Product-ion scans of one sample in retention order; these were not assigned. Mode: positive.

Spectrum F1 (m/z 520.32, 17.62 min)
184.0884 149 / 424.2447 634 / 425.3705 115 / 432.2765 958 / 433.3126 250 / 460.2992 1000 / 461.2770 268 / 466.3966 155 / 502.2190 474 / 503.2140 91

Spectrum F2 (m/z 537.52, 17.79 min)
173.1476 126 / 185.0347 296 / 259.0983 671 / 375.2044 1000 / 376.2282 144 / 439.4642 193 / 445.3898 192 / 490.9621 137 / 494.2852 116 / 519.3185 294

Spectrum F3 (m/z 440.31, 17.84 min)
184.1335 30 / 352.3402 38 / 390.2174 34 / 408.1785 1000 / 422.2120 287

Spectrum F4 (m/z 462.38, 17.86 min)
291.9263 49 / 398.4273 45 / 408.2663 119 / 424.4084 36 / 426.4333 227 / 427.3175 130 / 444.3760 1000 / 445.4047 162

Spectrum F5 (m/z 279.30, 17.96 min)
95.0492 411 / 109.0637 325 / 123.1277 283 / 137.0372 341 / 151.0166 248 / 204.8548 628 / 209.1552 440 / 223.2436 308 / 243.2849 788 / 261.2389 1000

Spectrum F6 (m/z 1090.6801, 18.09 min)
717.3869 116 / 795.4457 71 / 963.3826 64 / 1034.4727 249 / 1035.6526 127 / 1046.6061 1000 / 1047.5789 568 / 1062.4751 61 / 1072.5864 159 / 1073.6815 74

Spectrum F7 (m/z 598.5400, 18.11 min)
360.3948 66 / 392.2930 101 / 400.3044 117 / 432.3776 1000 / 433.3968 241 / 448.2873 76 / 509.3459 641 / 510.4825 188 / 518.4171 87 / 526.4101 144

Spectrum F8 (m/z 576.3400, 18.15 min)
194.1277 151 / 321.1448 34 / 332.1888 38 / 359.9908 85 / 378.0359 249 / 383.1942 685 / 487.1857 1000 / 548.3140 65 / 558.1532 47

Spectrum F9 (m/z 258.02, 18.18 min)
88.0470 1000 / 89.0365 333 / 103.0645 116 / 161.9720 85 / 166.0723 70 / 187.0323 184 / 229.0587 199 / 234.9382 285 / 240.2825 161 / 242.9817 112

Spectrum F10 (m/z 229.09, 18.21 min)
104.9572 420 / 107.9726 379 / 115.9231 236 / 137.1250 343 / 150.8339 1000 / 155.1590 286 / 160.9510 227 / 173.0909 576 / 183.1653 134 / 201.0923 262

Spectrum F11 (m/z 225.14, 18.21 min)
81.0774 61 / 109.0387 64 / 122.9276 91 / 135.0041 54 / 138.9807 68 / 155.1468 43 / 165.1558 112 / 179.1104 81 / 189.1274 215 / 207.1281 1000

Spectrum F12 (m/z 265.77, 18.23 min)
109.9276 140 / 151.0799 298 / 169.0195 106 / 205.0774 540 / 206.1863 1000 / 206.8220 111 / 209.0591 121 / 220.0596 694 / 236.1098 156 / 247.1806 331

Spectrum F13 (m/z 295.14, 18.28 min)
179.1263 62 / 263.0347 81 / 277.1057 1000 / 279.8712 34 / 280.7045 229

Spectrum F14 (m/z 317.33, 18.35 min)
181.0083 161 / 191.0226 302 / 216.1615 118 / 263.0374 197 / 269.8082 191 / 271.1565 404 / 281.1950 559 / 292.8942 141 / 293.7952 197 / 299.3259 1000

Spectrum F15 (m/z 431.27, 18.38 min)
157.0175 61 / 158.9893 169 / 180.2129 59 / 226.8919 59 / 268.1539 49 / 295.0796 167 / 337.3398 217 / 385.2968 75 / 413.3024 1000 / 414.1409 49

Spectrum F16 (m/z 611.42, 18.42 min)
485.1363 48 / 537.4343 264 / 538.4375 296 / 539.4454 77 / 551.4462 69 / 565.3964 210 / 566.5684 151 / 567.4858 1000 / 568.4985 291 / 579.3771 62

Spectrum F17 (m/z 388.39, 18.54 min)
130.9579 120 / 139.0422 165 / 145.1296 88 / 157.0646 61 / 164.9325 108 / 171.0674 181 / 213.1230 107 / 247.1951 298 / 260.1700 70 / 328.2367 1000

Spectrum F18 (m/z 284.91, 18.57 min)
88.0029 1000 / 104.9748 47 / 124.8293 56 / 161.0948 105 / 169.1569 98 / 183.2158 51 / 200.1263 43 / 210.2212 33 / 267.1131 167 / 271.0186 85

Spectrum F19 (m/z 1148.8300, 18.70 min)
673.5348 542 / 674.5519 818 / 770.5345 304 / 771.5157 501 / 794.6704 447 / 990.7684 800 / 1117.7434 876 / 1118.7565 312 / 1129.7030 1000 / 1130.7050 330

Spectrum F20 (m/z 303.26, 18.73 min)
133.0949 302 / 135.1044 443 / 144.9429 238 / 153.1853 498 / 161.1156 870 / 205.1120 303 / 209.2156 251 / 235.1857 194 / 285.0218 1000 / 286.3496 249

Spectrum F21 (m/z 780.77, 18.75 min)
507.9420 479 / 609.4813 529 / 614.4408 274 / 687.4872 490 / 694.8941 609 / 717.2917 1000 / 721.6783 348 / 724.0216 484 / 754.1527 983 / 763.5337 350

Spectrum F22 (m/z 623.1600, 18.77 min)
311.2164 31 / 451.1727 197 / 478.9525 292 / 497.1777 1000 / 577.2328 70 / 605.1793 47

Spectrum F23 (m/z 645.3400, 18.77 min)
502.2902 215 / 503.3638 56 / 546.1577 1000 / 547.2886 181 / 599.2686 53

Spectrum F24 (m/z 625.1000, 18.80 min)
452.1694 156 / 453.1681 119 / 478.9998 119 / 480.0173 331 / 481.0125 178 / 497.3569 511 / 498.1793 1000 / 499.1200 668 / 578.1442 101 / 606.0494 79

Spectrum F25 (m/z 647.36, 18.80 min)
502.2118 31 / 503.2819 141 / 504.2611 197 / 505.1685 42 / 546.3464 164 / 547.2335 641 / 548.1489 1000 / 549.1386 164 / 600.3123 40 / 601.2767 38

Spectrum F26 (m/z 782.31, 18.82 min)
428.3033 59 / 459.8902 125 / 525.3058 72 / 592.2116 57 / 646.4424 1000 / 723.9065 81 / 737.8297 103 / 745.5477 145 / 763.3705 57 / 764.2192 106

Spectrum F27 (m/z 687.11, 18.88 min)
515.2548 126 / 525.1777 82 / 526.1564 158 / 527.1110 345 / 559.2883 227 / 560.3179 729 / 561.1628 1000 / 587.1952 234 / 588.1506 379 / 640.2916 68

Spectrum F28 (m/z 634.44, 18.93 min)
385.2702 70 / 469.3756 280 / 487.3277 125 / 488.4443 166 / 531.3416 1000 / 532.4464 124 / 550.2277 234 / 572.4287 494 / 573.6342 88 / 590.4514 195

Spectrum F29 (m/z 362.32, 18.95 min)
131.0170 104 / 140.9674 119 / 142.0039 83 / 144.9815 92 / 171.1423 117 / 181.0040 72 / 248.2027 95 / 249.1873 216 / 278.2837 188 / 330.2576 1000

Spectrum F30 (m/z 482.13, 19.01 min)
354.2633 67 / 386.1673 107 / 390.1338 314 / 401.2920 69 / 421.4674 69 / 422.0892 976 / 449.5245 60 / 450.1388 1000 / 463.1437 71 / 464.0426 31

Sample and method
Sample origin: Hyalidium penicilliforme
Acquired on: LTQ Advantage Max spectrometer
Method: LTQ Advantage Max
Dataset: Cyanobacteria, Hyalidium penicilliforme
MassIVE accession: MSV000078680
